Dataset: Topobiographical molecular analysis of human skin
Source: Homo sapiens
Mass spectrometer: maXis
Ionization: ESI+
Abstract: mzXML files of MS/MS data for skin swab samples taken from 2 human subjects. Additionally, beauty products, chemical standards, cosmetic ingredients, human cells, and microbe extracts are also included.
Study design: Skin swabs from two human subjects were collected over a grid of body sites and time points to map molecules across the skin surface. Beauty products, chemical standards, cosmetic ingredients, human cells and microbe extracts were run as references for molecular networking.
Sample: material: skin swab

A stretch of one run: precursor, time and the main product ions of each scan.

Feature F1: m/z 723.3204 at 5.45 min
133.0668/7,225.1659/12,226.1102/9,228.1297/8,337.1037/100,338.1089/21,339.1058/7,409.1993/10
429.2615/7,721.3906/8

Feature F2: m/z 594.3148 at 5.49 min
95.0841/8,117.0730/8,253.1329/11,289.1420/9,311.1246/100,312.1320/9,327.0943/16,329.1385/12
337.1019/15,403.9802/9

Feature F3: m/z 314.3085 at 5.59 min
105.0339/15,149.0595/39,166.9288/8,245.1622/11,254.2380/8,266.2857/10,279.2864/9,296.2950/100
297.2997/33,312.3276/15

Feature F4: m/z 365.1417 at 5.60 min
191.1167/5,234.0106/4,267.1673/4,324.3214/5,363.1565/100,363.2516/6

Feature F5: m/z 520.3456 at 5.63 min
104.1079/13,105.1304/6,111.0832/9,117.0918/5,124.9997/13,155.0952/6,184.0749/26,401.9450/6
502.3274/10,520.3386/100

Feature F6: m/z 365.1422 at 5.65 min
95.0880/87,110.9763/67,120.1018/63,189.1675/63,209.1110/47,243.1003/100,306.9381/63

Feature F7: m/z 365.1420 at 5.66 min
149.0169/9,149.0606/8,157.0537/8,188.0698/8,224.1086/8,243.1043/6,325.1468/12,333.7410/9
363.2050/5,365.1369/100

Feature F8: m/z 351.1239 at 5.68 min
159.0834/6,181.1227/7,190.9601/6,213.0343/7,249.0626/6,255.1582/8,288.1506/8,296.2490/8
296.3003/7,351.1215/100

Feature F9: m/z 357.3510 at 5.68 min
105.0353/14,121.1040/5,163.0749/19,263.1659/5,296.2942/100,297.2985/14,338.2600/6,355.2798/9
355.4167/6,357.3481/62

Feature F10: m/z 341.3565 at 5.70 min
105.0338/8,115.0951/4,151.1114/3,163.0755/27,279.1603/4,296.2950/34,297.2965/8,299.1270/3
299.1751/3,341.3535/100

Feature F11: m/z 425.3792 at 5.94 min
96.0928/5,145.9913/4,160.1319/14,194.1546/4,322.3103/100,323.3130/30,344.1760/7,357.1373/4
405.2939/4

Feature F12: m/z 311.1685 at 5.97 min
91.0584/10,92.0285/10,105.0698/14,118.0789/9,135.0443/100,136.0471/15,161.0957/82,193.1228/12
309.1336/13,311.1640/16
